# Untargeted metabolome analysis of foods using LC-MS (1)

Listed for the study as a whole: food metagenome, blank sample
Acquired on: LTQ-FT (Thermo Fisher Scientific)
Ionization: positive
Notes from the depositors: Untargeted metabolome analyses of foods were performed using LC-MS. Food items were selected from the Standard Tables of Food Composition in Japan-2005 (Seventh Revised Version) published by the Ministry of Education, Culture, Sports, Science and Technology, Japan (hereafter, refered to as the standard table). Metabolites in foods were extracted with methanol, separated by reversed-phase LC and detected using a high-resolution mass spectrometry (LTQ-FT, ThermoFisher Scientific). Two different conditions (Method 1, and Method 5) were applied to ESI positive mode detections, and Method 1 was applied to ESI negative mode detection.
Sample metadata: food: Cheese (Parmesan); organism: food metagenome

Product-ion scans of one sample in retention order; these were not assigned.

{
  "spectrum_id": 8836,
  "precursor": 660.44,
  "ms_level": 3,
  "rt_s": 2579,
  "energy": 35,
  "peak_list": [[650.7838, 33], [649.1092, 79], [643.5434, 37], [642.5385, 81], [633.4862, 43], [631.6290, 39], [617.6445, 51], [616.1717, 100], [605.4111, 95], [529.3968, 62], [527.0800, 29], [526.4595, 28], [511.3555, 26], [488.8924, 26], [471.5005, 24], [470.6203, 25], [416.4227, 24], [377.7501, 78]]
}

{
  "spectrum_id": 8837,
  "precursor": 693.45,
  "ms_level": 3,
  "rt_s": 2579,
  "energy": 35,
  "peak_list": [[681.9991, 42], [664.0845, 25], [663.0206, 29], [660.2241, 58], [654.4133, 63], [643.7410, 14], [621.7272, 27], [607.1679, 100], [589.6002, 22], [568.0101, 15], [529.4315, 50], [519.4291, 12], [484.2186, 44], [475.2158, 13], [464.5924, 18], [451.4030, 14], [410.1140, 18], [377.5979, 26]]
}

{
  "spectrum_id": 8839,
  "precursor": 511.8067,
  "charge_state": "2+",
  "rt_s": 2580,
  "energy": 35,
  "peak_list": [[810.6678, 46], [713.6484, 2], [406.6874, 4], [405.8099, 100], [213.0455, 6]]
}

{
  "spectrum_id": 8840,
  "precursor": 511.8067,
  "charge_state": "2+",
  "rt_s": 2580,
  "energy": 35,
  "peak_list": [[811.6796, 12], [810.5494, 39], [407.1501, 2], [405.9855, 100], [213.0837, 6]]
}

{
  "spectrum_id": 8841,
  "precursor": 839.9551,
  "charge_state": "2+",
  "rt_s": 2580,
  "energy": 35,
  "peak_list": [[1436.7391, 47], [1435.8204, 100], [1417.7644, 3], [1304.7706, 8], [1303.6967, 15], [1224.7131, 5], [1223.7158, 4], [1060.6140, 21], [1059.6624, 30], [984.5932, 5], [815.3015, 8], [758.1972, 3], [734.5646, 19], [733.9371, 33], [718.5782, 6], [652.6463, 66], [620.4678, 5], [244.1149, 5]]
}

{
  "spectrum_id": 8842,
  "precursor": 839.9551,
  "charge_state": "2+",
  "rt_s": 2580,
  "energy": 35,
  "peak_list": [[1435.7970, 100], [1417.7511, 5], [1322.6754, 3], [1303.6191, 17], [1223.7504, 8], [1060.6819, 11], [1059.5731, 26], [1042.7383, 3], [880.9882, 3], [816.3349, 4], [808.6937, 3], [766.9964, 8], [734.0412, 34], [725.1108, 4], [652.4504, 48], [620.3340, 5], [430.9734, 3], [244.1027, 3]]
}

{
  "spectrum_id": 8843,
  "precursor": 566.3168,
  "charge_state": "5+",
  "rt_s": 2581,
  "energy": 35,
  "peak_list": [[1996.6908, 100], [1995.7307, 9], [1993.2068, 10], [1992.0676, 9], [1985.2689, 58], [1977.9446, 58], [1963.6663, 11], [908.9567, 9], [731.7056, 13], [693.4586, 24], [687.6054, 7], [686.8860, 8], [660.4601, 52], [643.6342, 9], [641.1031, 7], [606.4576, 12], [495.5917, 10], [376.4415, 7]]
}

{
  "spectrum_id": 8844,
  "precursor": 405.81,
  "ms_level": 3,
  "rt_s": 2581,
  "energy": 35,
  "peak_list": [[396.6471, 7], [382.7747, 7], [360.0457, 14], [357.2569, 2], [349.3105, 36], [340.2748, 21], [326.2697, 7], [295.2145, 5], [261.1147, 96], [259.8790, 3], [258.6277, 3], [233.1578, 100], [136.0986, 3]]
}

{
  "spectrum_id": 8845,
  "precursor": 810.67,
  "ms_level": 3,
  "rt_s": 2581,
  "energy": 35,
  "peak_list": [[793.5997, 69], [792.5984, 31], [776.3737, 18], [697.5447, 95], [679.4171, 51], [663.4893, 9], [662.5184, 31], [651.6328, 31], [637.5305, 13], [634.5253, 33], [563.2222, 11], [516.4479, 100], [515.8339, 14], [499.3282, 24], [488.4241, 8], [474.2644, 18], [360.2636, 20], [261.0722, 12]]
}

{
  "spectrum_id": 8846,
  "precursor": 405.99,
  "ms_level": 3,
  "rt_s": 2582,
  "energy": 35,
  "peak_list": [[397.2116, 10], [382.8955, 11], [360.1756, 10], [357.3197, 8], [349.4893, 31], [340.8663, 2], [340.2516, 23], [326.2847, 6], [295.1402, 5], [262.1733, 4], [261.1130, 100], [234.1571, 9], [233.1760, 78], [136.1804, 3]]
}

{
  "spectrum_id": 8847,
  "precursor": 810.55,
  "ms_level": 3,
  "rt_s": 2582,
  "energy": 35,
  "peak_list": [[793.6336, 57], [792.7882, 45], [775.8538, 13], [698.5831, 14], [697.5134, 100], [680.5497, 12], [679.6097, 38], [663.3856, 16], [662.4973, 27], [651.5936, 32], [634.4525, 15], [550.5140, 15], [517.3332, 10], [516.3370, 88], [499.1854, 25], [474.3065, 16], [473.4517, 9], [360.4235, 10]]
}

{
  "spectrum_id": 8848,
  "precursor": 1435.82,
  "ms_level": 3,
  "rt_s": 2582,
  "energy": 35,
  "peak_list": [[1418.6534, 38], [1417.7527, 100], [1407.6379, 55], [1390.7589, 21], [1389.8876, 17], [1336.4988, 14], [1191.9977, 18], [1191.3413, 16], [1178.2852, 14], [1173.5557, 21], [1076.8016, 11], [1060.5149, 9], [1028.4729, 61], [810.5507, 13], [685.5842, 12], [609.2471, 10], [562.4462, 11], [522.3101, 12]]
}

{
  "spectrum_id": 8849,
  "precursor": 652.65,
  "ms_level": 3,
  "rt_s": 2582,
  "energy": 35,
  "peak_list": [[643.9571, 14], [609.6462, 7], [604.6139, 10], [579.4466, 12], [577.2684, 4], [572.1924, 5], [571.0079, 15], [530.5975, 100], [521.8940, 19], [448.3091, 18], [365.3190, 5], [342.3438, 2], [245.3153, 8], [244.2290, 53]]
}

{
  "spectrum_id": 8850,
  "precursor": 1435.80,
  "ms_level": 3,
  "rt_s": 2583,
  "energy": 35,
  "peak_list": [[1417.9149, 12], [1407.9460, 100], [1372.7776, 32], [1321.9448, 19], [1286.9308, 35], [1129.8541, 74]]
}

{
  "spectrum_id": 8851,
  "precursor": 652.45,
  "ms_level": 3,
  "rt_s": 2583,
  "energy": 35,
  "peak_list": [[616.5266, 100], [609.3792, 65], [579.5464, 96], [530.5251, 20], [245.1428, 20]]
}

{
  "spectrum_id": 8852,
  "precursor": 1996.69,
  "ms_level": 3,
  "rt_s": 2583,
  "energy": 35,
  "peak_list": [[1994.8601, 32], [1994.0820, 12], [1992.3445, 34], [1991.5906, 24], [1987.5720, 18], [1982.2170, 79], [1972.6951, 25], [1965.9978, 27], [1965.0579, 33], [1957.8955, 18], [1954.8445, 84], [1952.1746, 25], [1951.2891, 100], [1946.2324, 20], [1937.6960, 20], [1932.6057, 15], [1918.0376, 26], [1860.9980, 13]]
}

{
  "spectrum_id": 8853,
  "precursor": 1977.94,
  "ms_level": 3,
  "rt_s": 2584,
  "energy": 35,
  "peak_list": [[1972.4653, 15], [1970.2302, 9], [1967.6145, 13], [1966.1375, 19], [1965.1921, 68], [1960.6052, 100], [1959.2993, 9], [1944.8840, 13], [1940.0916, 31], [1922.9241, 12], [1921.8689, 21], [1902.8408, 16], [1899.1589, 9], [1897.1902, 17], [1871.7893, 14], [1865.2974, 10], [1854.3005, 13], [1806.1318, 9]]
}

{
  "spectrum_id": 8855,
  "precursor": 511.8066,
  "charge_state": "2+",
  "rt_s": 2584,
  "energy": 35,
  "peak_list": [[810.5847, 48], [406.5484, 3], [405.8074, 100], [213.0529, 6]]
}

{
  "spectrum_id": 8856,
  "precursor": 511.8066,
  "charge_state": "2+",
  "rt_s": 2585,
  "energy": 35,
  "peak_list": [[811.5597, 12], [810.5585, 37], [405.9684, 100], [213.0739, 5]]
}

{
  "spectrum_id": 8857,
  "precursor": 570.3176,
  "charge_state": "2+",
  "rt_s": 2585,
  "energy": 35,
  "peak_list": [[928.5832, 3], [927.5234, 27], [765.5756, 8], [764.4839, 100], [667.5548, 3], [620.3170, 8], [520.4593, 13], [464.3398, 76], [454.1967, 3], [382.8633, 3], [376.2891, 11], [375.6740, 2], [331.2124, 13], [213.0520, 6]]
}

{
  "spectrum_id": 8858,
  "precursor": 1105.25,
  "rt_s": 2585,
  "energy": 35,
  "peak_list": [[1092.8105, 32], [1089.1121, 33], [1086.6969, 11], [1085.2789, 10], [1076.7732, 34], [1067.8713, 28], [1067.0079, 82], [1060.1023, 26], [1058.5717, 100], [1018.7491, 17], [1013.4679, 27], [1000.1658, 15], [991.4875, 10], [990.6326, 12], [961.2960, 15], [929.6774, 10], [891.0570, 10], [696.3743, 10]]
}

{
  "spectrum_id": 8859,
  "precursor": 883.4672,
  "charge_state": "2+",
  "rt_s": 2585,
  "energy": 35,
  "peak_list": [[1523.8159, 62], [1522.7670, 100], [1505.8284, 4], [1504.8690, 3], [1304.7858, 20], [1303.7581, 39], [1206.5830, 3], [1060.5509, 18], [1059.5494, 30], [938.7057, 4], [811.1581, 5], [810.5060, 5], [783.7367, 7], [762.2545, 9], [734.1493, 39], [707.4211, 10], [689.3798, 5], [652.5999, 33]]
}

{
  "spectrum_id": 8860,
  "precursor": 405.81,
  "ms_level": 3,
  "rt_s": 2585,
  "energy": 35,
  "peak_list": [[396.9201, 5], [382.8966, 9], [360.1943, 16], [349.3509, 29], [340.3497, 31], [326.2278, 10], [315.1550, 3], [295.2070, 3], [261.0966, 80], [233.1179, 100], [136.0616, 7]]
}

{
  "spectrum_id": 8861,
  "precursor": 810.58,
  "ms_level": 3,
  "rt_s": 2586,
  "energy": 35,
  "peak_list": [[793.5802, 64], [792.5577, 21], [776.2265, 7], [697.5967, 100], [696.7368, 7], [680.2650, 6], [679.4075, 42], [663.4613, 10], [662.4581, 25], [651.4143, 19], [634.5112, 19], [516.3857, 77], [499.3782, 24], [488.3227, 13], [474.3758, 10], [434.3000, 8], [360.1516, 9], [261.0809, 6]]
}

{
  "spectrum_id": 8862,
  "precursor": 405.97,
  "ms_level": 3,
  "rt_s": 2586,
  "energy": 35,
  "peak_list": [[397.4037, 7], [396.7641, 4], [382.9489, 21], [361.2495, 7], [360.3727, 16], [357.2673, 4], [350.6694, 2], [349.3173, 31], [340.2367, 39], [326.4056, 5], [295.0895, 4], [262.0383, 4], [261.0457, 100], [234.1970, 8], [233.1107, 90], [136.0085, 4], [132.2080, 2]]
}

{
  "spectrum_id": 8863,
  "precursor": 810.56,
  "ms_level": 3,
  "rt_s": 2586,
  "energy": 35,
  "peak_list": [[793.5752, 50], [792.4979, 32], [776.5411, 9], [775.5196, 10], [713.5227, 9], [698.5255, 12], [697.5475, 100], [680.4055, 9], [679.3828, 33], [663.4387, 10], [662.4486, 36], [651.5020, 21], [634.6076, 22], [550.3314, 10], [516.4313, 76], [499.3102, 25], [360.1678, 12], [261.0572, 10]]
}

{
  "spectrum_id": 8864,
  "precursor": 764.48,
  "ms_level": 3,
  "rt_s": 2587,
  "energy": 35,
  "peak_list": [[746.5692, 10], [667.4246, 2], [627.2905, 4], [609.4873, 16], [520.3617, 100], [383.3483, 4], [365.1709, 10], [337.2653, 5]]
}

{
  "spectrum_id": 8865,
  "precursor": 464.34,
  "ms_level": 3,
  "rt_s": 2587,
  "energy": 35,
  "peak_list": [[456.0438, 6], [423.3089, 11], [408.2498, 63], [382.9143, 49], [373.8961, 3], [364.9314, 4], [335.3564, 2], [334.2472, 100], [302.2688, 2], [261.0078, 28], [245.0281, 11], [233.1131, 6], [217.0905, 4], [156.0755, 8]]
}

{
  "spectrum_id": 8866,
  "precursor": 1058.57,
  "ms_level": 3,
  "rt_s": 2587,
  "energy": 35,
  "peak_list": [[971.0867, 21], [918.1721, 34], [371.4085, 100], [357.2187, 47], [325.2818, 31]]
}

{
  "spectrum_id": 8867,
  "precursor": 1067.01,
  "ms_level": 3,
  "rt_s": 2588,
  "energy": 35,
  "peak_list": [[937.3127, 86], [629.5067, 100], [564.8064, 42]]
}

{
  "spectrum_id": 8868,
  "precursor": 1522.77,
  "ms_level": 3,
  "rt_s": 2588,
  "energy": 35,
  "peak_list": [[1505.8541, 58], [1504.8195, 100], [1494.7244, 70], [1492.8148, 10], [1486.7902, 10], [1477.9677, 16], [1476.9232, 15], [1423.7457, 32], [1405.4897, 13], [1362.9771, 9], [1359.4834, 9], [1322.8225, 12], [1278.7695, 33], [1262.7756, 16], [1260.7781, 17], [1115.6764, 22], [1098.5089, 9], [885.5262, 11]]
}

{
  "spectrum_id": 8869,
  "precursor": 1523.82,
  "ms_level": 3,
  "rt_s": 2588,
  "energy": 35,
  "peak_list": [[1506.7775, 25], [1505.7703, 100], [1504.7140, 93], [1495.9307, 35], [1494.8890, 69], [1492.7860, 16], [1487.7646, 13], [1477.9581, 18], [1477.2843, 13], [1409.9778, 43], [1359.8738, 20], [1279.7151, 32], [1278.7034, 35], [1261.7996, 15], [1116.6633, 13], [1115.6447, 18], [816.4666, 19], [799.6305, 12]]
}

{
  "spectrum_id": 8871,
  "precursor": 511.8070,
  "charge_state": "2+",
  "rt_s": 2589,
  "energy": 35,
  "peak_list": [[810.5632, 50], [405.8256, 100], [213.0632, 5], [185.1181, 2]]
}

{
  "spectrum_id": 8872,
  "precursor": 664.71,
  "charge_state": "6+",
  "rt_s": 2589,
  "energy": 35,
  "peak_list": [[1983.1801, 21], [1979.1737, 16], [1965.3578, 24], [1913.9271, 15], [998.2969, 19], [965.1943, 53], [920.5542, 33], [916.3244, 49], [867.2569, 14], [766.7081, 64], [748.9565, 64], [724.1766, 42], [717.0848, 29], [687.4299, 28], [650.6025, 27], [613.5302, 100], [599.3661, 39], [460.8994, 23]]
}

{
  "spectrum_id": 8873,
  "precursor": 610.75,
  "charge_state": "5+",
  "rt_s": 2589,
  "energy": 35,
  "peak_list": [[1983.0876, 7], [1978.4758, 3], [1977.5999, 4], [1939.6121, 4], [709.8632, 100], [697.4167, 2], [568.0910, 37]]
}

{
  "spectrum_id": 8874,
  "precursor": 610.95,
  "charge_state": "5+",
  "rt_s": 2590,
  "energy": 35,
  "peak_list": [[1998.2965, 2], [1995.7947, 2], [1982.3727, 2], [709.8876, 100], [568.1575, 40]]
}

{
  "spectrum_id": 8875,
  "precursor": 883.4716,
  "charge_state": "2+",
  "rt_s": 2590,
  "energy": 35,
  "peak_list": [[1523.9420, 4], [1522.8179, 100], [1505.8484, 3], [1504.8456, 3], [1466.7900, 6], [1409.6572, 4], [1322.7192, 4], [1303.7089, 38], [1223.6953, 6], [1060.6530, 8], [1059.5411, 20], [810.4594, 3], [783.4803, 7], [761.9799, 5], [733.9959, 28], [707.4244, 6], [652.4160, 14], [643.7328, 4]]
}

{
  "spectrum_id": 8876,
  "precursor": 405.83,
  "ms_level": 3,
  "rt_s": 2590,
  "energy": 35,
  "peak_list": [[396.9924, 9], [382.8154, 15], [360.2147, 17], [350.5399, 3], [349.3575, 34], [340.3109, 44], [326.2606, 16], [295.2292, 9], [261.1483, 100], [258.6121, 3], [233.1796, 86]]
}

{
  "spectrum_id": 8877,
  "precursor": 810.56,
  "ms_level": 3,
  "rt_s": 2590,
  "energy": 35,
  "peak_list": [[793.5428, 47], [792.6365, 30], [747.7169, 17], [697.5338, 100], [679.4786, 58], [663.3256, 9], [662.4398, 27], [651.4531, 27], [637.5940, 9], [636.3568, 9], [634.3628, 27], [619.4477, 11], [550.6097, 14], [516.3609, 100], [499.3557, 41], [474.1203, 11], [360.1638, 27], [261.0829, 12]]
}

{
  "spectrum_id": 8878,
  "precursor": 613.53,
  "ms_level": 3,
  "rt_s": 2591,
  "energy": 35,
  "peak_list": [[609.3773, 3], [605.7166, 2], [600.0673, 6], [599.2266, 100], [595.8420, 5], [583.3135, 3], [580.8155, 2], [580.1553, 4], [579.3790, 28], [574.0148, 5], [549.8964, 5], [544.4100, 9], [520.7569, 4], [494.1483, 6]]
}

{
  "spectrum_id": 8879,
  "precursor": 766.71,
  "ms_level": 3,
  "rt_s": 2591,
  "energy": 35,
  "peak_list": [[748.8871, 100], [738.5710, 13], [734.8240, 6], [727.0703, 9], [725.8420, 7], [724.3544, 9], [718.0424, 15], [717.1240, 32], [701.7031, 12], [693.1003, 11], [687.2350, 37], [683.0886, 33], [680.2041, 14], [661.6570, 8], [650.8229, 10], [520.5580, 5], [482.7932, 5], [329.8404, 6]]
}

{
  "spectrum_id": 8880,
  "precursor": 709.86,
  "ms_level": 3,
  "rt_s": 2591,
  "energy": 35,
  "peak_list": [[700.9544, 21], [698.2462, 16], [697.0387, 26], [693.9349, 10], [681.5443, 25], [677.9589, 5], [677.0610, 100], [672.7391, 39], [670.4085, 5], [669.1490, 4], [668.2308, 7], [624.8442, 5], [623.9516, 7], [574.0436, 7], [526.3257, 9], [438.7808, 7], [357.3078, 7], [318.2243, 4]]
}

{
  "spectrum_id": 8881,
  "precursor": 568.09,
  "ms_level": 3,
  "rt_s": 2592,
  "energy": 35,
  "peak_list": [[560.7901, 10], [559.0046, 57], [555.4680, 10], [551.9578, 8], [545.5233, 17], [543.4781, 27], [541.7243, 100], [540.3188, 21], [538.4852, 71], [536.2499, 9], [527.9234, 9], [526.6965, 12], [523.2506, 66], [519.6254, 18], [518.8610, 18], [493.5576, 8], [438.4142, 15], [359.8945, 9]]
}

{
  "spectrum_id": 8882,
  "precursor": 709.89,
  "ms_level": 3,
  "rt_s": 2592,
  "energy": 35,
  "peak_list": [[700.9730, 9], [698.5056, 14], [697.5450, 15], [696.8386, 19], [694.3354, 9], [691.4769, 8], [681.4747, 18], [677.0939, 100], [676.3699, 8], [672.7500, 21], [668.4667, 8], [624.2545, 11], [526.6094, 7], [483.7698, 8], [470.0064, 14], [438.3289, 6], [398.4335, 6], [357.3352, 9]]
}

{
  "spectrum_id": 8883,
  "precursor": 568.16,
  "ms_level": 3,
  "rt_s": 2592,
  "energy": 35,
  "peak_list": [[561.0318, 15], [559.0374, 100], [555.7775, 13], [545.1367, 15], [543.1108, 13], [541.8662, 79], [540.8065, 12], [538.5377, 42], [537.4276, 6], [531.6931, 6], [523.2021, 18], [519.4772, 17], [509.2208, 8], [483.9600, 7], [469.8029, 15], [438.5012, 6], [430.3496, 11], [359.8803, 7]]
}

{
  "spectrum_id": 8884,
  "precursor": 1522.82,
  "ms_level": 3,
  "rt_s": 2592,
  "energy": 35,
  "peak_list": [[1505.7545, 39], [1504.7506, 100], [1494.7451, 54], [1486.8219, 13], [1477.0334, 32], [1409.8881, 16], [1347.8756, 9], [1339.6990, 21], [1278.7919, 14], [1260.8765, 30], [1250.5583, 9], [1242.6893, 10], [1147.4541, 12], [1115.9041, 45], [832.6709, 11], [815.2120, 9], [751.3368, 10], [645.6074, 13]]
}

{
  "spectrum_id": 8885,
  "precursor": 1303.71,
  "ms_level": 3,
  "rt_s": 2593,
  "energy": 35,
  "peak_list": [[1286.6499, 21], [1269.6238, 8], [1158.0665, 6], [1129.9457, 4], [1060.7819, 100], [1059.5573, 62], [1042.6591, 48], [998.5945, 13], [947.7944, 6], [929.6783, 6], [878.5028, 13], [860.4928, 12], [816.8908, 5], [798.4087, 9], [720.5713, 7], [703.5095, 7], [695.3458, 13], [655.5800, 6]]
}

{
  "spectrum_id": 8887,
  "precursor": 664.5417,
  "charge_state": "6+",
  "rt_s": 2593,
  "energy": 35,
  "peak_list": [[1992.8024, 26], [1983.6731, 37], [1961.5341, 22], [1877.6989, 40], [965.5764, 45], [920.5061, 45], [916.1031, 29], [867.1419, 19], [766.7828, 88], [748.9770, 100], [724.1666, 61], [717.2815, 24], [687.4418, 39], [650.6599, 29], [613.7010, 100], [599.3354, 40], [579.5290, 24], [461.0481, 33]]
}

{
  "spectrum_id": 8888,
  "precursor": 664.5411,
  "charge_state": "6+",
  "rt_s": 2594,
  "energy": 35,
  "peak_list": [[1975.2263, 16], [1973.6189, 23], [1853.7244, 28], [998.2272, 14], [965.6763, 28], [965.0610, 26], [920.4813, 40], [916.1443, 44], [867.1660, 19], [766.8420, 69], [748.9711, 100], [724.1852, 39], [717.1719, 14], [687.4716, 26], [650.6547, 28], [613.6146, 93], [599.3337, 50], [460.9779, 27]]
}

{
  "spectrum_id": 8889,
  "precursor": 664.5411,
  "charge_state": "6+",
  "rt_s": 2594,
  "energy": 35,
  "peak_list": [[1995.7782, 39], [1988.4983, 14], [1952.0692, 19], [998.3498, 14], [965.3074, 49], [921.4616, 16], [920.5453, 40], [916.3176, 38], [867.3649, 20], [766.7768, 77], [749.0439, 83], [724.2234, 59], [717.3760, 25], [687.4935, 32], [613.6465, 100], [599.3792, 44], [579.5842, 15], [460.8201, 22]]
}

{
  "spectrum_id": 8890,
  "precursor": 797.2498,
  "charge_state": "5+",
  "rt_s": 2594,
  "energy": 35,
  "peak_list": [[1996.3674, 57], [1992.1234, 20], [1977.0663, 10], [1968.4802, 9], [1948.5432, 27], [1021.9775, 60], [998.4310, 38], [991.5241, 9], [965.2750, 42], [921.5942, 11], [920.5971, 43], [916.1387, 28], [867.2256, 13], [766.6572, 100], [748.9517, 73], [724.1630, 21], [717.1420, 16], [650.7468, 9]]
}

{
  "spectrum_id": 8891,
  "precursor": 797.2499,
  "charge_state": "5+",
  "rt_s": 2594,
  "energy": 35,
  "peak_list": [[1991.2737, 13], [1973.2780, 19], [1955.2556, 46], [1947.3713, 45], [1946.1493, 20], [1896.4539, 36], [1806.8586, 15], [1021.8508, 38], [998.2786, 50], [965.1402, 32], [921.5550, 12], [920.5786, 46], [916.0911, 33], [867.0840, 19], [766.6247, 100], [748.8182, 67], [723.9795, 31], [650.6030, 13]]
}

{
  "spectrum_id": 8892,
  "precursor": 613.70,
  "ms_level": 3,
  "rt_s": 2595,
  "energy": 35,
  "peak_list": [[601.5016, 3], [600.6780, 3], [599.3583, 100], [583.1993, 10], [580.2258, 5], [579.4215, 9], [549.9034, 6], [544.4299, 5], [520.9669, 3], [431.5879, 4]]
}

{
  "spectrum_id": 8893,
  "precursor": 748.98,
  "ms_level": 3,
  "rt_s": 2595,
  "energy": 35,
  "peak_list": [[734.6674, 13], [725.1761, 17], [724.2162, 100], [720.8633, 11], [717.9863, 8], [717.1625, 34], [714.5179, 6], [710.2528, 6], [698.2459, 4], [697.3485, 4], [687.3672, 87], [680.3753, 34], [653.4516, 5], [650.6867, 51], [588.5076, 4], [582.8678, 4], [423.2465, 4], [266.9893, 4]]
}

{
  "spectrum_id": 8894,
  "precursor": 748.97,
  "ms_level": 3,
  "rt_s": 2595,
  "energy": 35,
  "peak_list": [[737.5673, 14], [735.7342, 21], [724.7333, 18], [724.0839, 81], [717.9203, 10], [716.9285, 94], [713.8246, 14], [702.4557, 15], [692.4952, 16], [687.2374, 100], [682.1281, 11], [676.0145, 14], [674.6154, 14], [671.0248, 13], [650.5913, 78], [620.5579, 14], [267.3048, 16], [254.4048, 10]]
}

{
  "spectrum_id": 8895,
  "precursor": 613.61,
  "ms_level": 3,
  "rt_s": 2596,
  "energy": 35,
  "peak_list": [[599.3358, 100], [595.9409, 2], [583.1172, 5], [579.5849, 18], [573.9252, 11], [549.8180, 2], [526.6042, 4], [506.7659, 2]]
}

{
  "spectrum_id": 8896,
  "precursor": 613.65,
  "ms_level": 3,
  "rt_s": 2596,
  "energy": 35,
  "peak_list": [[607.4466, 5], [599.9664, 13], [599.2949, 100], [583.4715, 17], [581.7886, 3], [579.6241, 45], [574.1700, 19], [526.9424, 10]]
}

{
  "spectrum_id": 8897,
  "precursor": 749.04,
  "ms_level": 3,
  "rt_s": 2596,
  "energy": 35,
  "peak_list": [[739.4828, 10], [728.2873, 8], [726.6066, 5], [725.3920, 13], [724.5165, 59], [720.6209, 17], [716.5629, 23], [690.5006, 8], [687.4728, 97], [681.1983, 7], [675.4865, 18], [660.0867, 19], [651.9432, 21], [650.7065, 100], [583.3306, 7], [568.3544, 10], [517.9091, 13], [453.2305, 7]]
}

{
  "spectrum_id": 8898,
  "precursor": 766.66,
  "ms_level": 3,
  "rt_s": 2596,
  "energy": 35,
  "peak_list": [[753.6479, 5], [748.8090, 100], [738.9716, 6], [737.5972, 6], [736.3823, 5], [734.7269, 13], [726.2875, 6], [724.8699, 5], [724.0466, 36], [717.1295, 20], [709.4667, 6], [689.2610, 7], [687.6055, 19], [682.8893, 6], [677.6803, 4], [664.4395, 6], [633.2903, 6], [508.0779, 7]]
}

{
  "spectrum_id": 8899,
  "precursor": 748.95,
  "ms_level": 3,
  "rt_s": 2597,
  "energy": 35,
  "peak_list": [[740.3757, 16], [737.7358, 4], [736.1419, 34], [734.9641, 5], [724.9348, 7], [724.2307, 74], [720.4203, 8], [717.1923, 85], [712.8712, 20], [702.7662, 3], [701.8798, 7], [687.3958, 100], [683.7687, 6], [680.3293, 7], [653.4255, 9], [650.6765, 46], [277.3685, 3], [267.2479, 4]]
}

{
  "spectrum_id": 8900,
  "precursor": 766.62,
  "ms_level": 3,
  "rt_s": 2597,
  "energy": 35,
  "peak_list": [[755.6362, 4], [751.0958, 9], [748.7683, 100], [743.3019, 4], [741.9922, 4], [739.5754, 3], [737.5480, 5], [727.6418, 3], [724.0731, 19], [717.0440, 31], [710.4443, 7], [701.4291, 3], [697.1799, 4], [687.3426, 19], [682.8546, 6], [681.9267, 4], [621.7748, 2], [564.1517, 5]]
}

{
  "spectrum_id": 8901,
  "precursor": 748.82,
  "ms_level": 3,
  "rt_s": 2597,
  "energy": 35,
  "peak_list": [[740.3594, 5], [737.6818, 4], [736.1386, 4], [725.3295, 3], [724.6865, 4], [724.0027, 100], [720.9558, 12], [717.1208, 32], [712.1605, 18], [688.1675, 5], [687.2945, 46], [663.7859, 3], [650.4814, 46], [616.5695, 2], [590.4660, 3], [567.4651, 6], [537.4761, 3], [267.0641, 4]]
}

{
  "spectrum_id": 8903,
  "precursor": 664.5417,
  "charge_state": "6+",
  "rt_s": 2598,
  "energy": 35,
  "peak_list": [[1997.8085, 41], [1990.7346, 38], [1987.8715, 18], [1985.0206, 21], [965.3215, 53], [921.5517, 15], [920.5495, 37], [916.1837, 35], [867.1384, 16], [766.7916, 52], [749.0365, 100], [724.2565, 46], [717.2867, 26], [687.3637, 33], [650.6747, 21], [613.5838, 85], [599.3609, 51], [460.9937, 28]]
}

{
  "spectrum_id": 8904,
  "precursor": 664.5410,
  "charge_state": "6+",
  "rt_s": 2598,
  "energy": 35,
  "peak_list": [[1999.6656, 49], [1991.9197, 49], [1988.7341, 43], [1976.3092, 32], [1969.6975, 27], [1939.9104, 43], [1910.5475, 54], [965.2392, 66], [920.5009, 47], [916.1589, 37], [766.6724, 68], [748.9951, 99], [724.2342, 42], [687.4990, 29], [650.6608, 26], [613.4974, 100], [599.3481, 60], [460.9979, 26]]
}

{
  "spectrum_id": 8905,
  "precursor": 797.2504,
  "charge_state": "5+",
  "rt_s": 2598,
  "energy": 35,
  "peak_list": [[1991.0616, 46], [1977.5443, 24], [1966.0787, 19], [1953.4886, 47], [1021.9588, 61], [998.7261, 23], [998.0842, 28], [965.2812, 58], [921.5505, 15], [920.5562, 44], [916.3051, 23], [867.1133, 14], [766.7000, 100], [748.9776, 72], [724.1762, 31], [717.1868, 15], [687.4106, 14], [650.7164, 11]]
}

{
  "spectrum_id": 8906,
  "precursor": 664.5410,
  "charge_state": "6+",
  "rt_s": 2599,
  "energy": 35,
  "peak_list": [[1999.5448, 86], [1956.1544, 25], [1949.1785, 23], [965.4661, 53], [921.5665, 16], [920.5556, 38], [916.3032, 38], [867.2986, 21], [766.8422, 66], [749.0837, 94], [724.2317, 45], [717.2318, 22], [687.3828, 35], [676.4593, 14], [650.7478, 26], [613.6441, 100], [599.4099, 57], [461.0087, 30]]
}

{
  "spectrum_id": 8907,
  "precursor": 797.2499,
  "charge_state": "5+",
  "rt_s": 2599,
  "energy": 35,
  "peak_list": [[1995.8407, 15], [1987.5193, 18], [1985.8793, 17], [1984.4973, 19], [1966.4655, 28], [1965.4857, 33], [1962.0475, 16], [1915.5129, 14], [1912.2299, 23], [1021.8812, 58], [998.1027, 35], [965.2422, 49], [920.5560, 43], [916.1284, 25], [766.6501, 100], [748.8244, 54], [724.1181, 26], [650.6151, 13]]
}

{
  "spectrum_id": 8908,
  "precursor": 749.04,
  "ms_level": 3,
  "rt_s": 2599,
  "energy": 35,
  "peak_list": [[740.5601, 9], [739.6894, 11], [737.5507, 11], [735.1661, 7], [733.4899, 4], [724.2225, 100], [721.1966, 13], [717.5101, 40], [716.6362, 11], [712.7391, 8], [712.0972, 9], [710.7540, 5], [709.9489, 5], [688.2845, 7], [687.4382, 64], [680.2770, 10], [650.5297, 54], [646.8411, 10]]
}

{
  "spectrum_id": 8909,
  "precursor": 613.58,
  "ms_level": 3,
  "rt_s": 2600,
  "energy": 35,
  "peak_list": [[605.7616, 2], [603.5155, 4], [600.5952, 7], [599.2661, 100], [595.9217, 10], [593.6120, 4], [579.4792, 27], [574.2231, 7], [570.9030, 14], [534.7043, 4]]
}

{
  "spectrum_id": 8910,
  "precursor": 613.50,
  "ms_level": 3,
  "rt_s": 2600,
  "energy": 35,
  "peak_list": [[604.1566, 7], [603.3370, 2], [601.8217, 3], [600.8159, 6], [600.1626, 24], [599.2137, 100], [583.1740, 6], [579.5166, 39], [573.9340, 7], [570.9712, 6], [570.3477, 8], [549.7462, 4], [520.7504, 3]]
}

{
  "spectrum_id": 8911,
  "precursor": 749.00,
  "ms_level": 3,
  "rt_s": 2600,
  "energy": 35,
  "peak_list": [[733.5573, 11], [729.4868, 7], [726.0782, 6], [724.1484, 100], [720.4727, 6], [718.0417, 5], [717.0381, 66], [692.7753, 4], [689.0845, 14], [688.0790, 9], [687.3434, 67], [675.4839, 19], [650.6898, 16], [620.6545, 14], [577.2604, 14], [497.2745, 6], [474.6330, 3], [267.3506, 3]]
}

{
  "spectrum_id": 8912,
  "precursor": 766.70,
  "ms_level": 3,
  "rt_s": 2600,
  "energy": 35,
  "peak_list": [[754.0731, 10], [751.5159, 9], [749.5874, 26], [748.7985, 100], [740.8401, 5], [738.6631, 17], [734.4406, 8], [730.0285, 9], [724.0709, 28], [717.2407, 32], [709.9620, 7], [689.4970, 5], [688.8201, 6], [687.3083, 18], [651.1880, 8], [650.4672, 16], [621.4319, 13], [606.7531, 5]]
}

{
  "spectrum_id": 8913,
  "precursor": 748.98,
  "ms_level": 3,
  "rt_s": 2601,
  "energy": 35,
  "peak_list": [[739.9286, 11], [728.7006, 12], [727.5690, 6], [724.1802, 100], [720.3394, 5], [717.1282, 62], [702.1476, 13], [698.9150, 7], [688.0602, 20], [687.1777, 37], [680.7359, 7], [664.6904, 13], [650.6212, 50], [624.8911, 4], [624.1030, 5], [620.6053, 9], [550.5955, 9], [488.7913, 5]]
}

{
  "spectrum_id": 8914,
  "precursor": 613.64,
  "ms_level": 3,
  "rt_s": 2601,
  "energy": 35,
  "peak_list": [[604.5681, 2], [600.8224, 3], [600.2139, 6], [599.4296, 100], [583.7000, 2], [583.0692, 10], [581.4046, 3], [580.0281, 3], [579.4184, 33], [573.9974, 6], [571.0234, 2], [555.4443, 3], [550.5650, 3], [547.3163, 2], [520.9217, 14]]
}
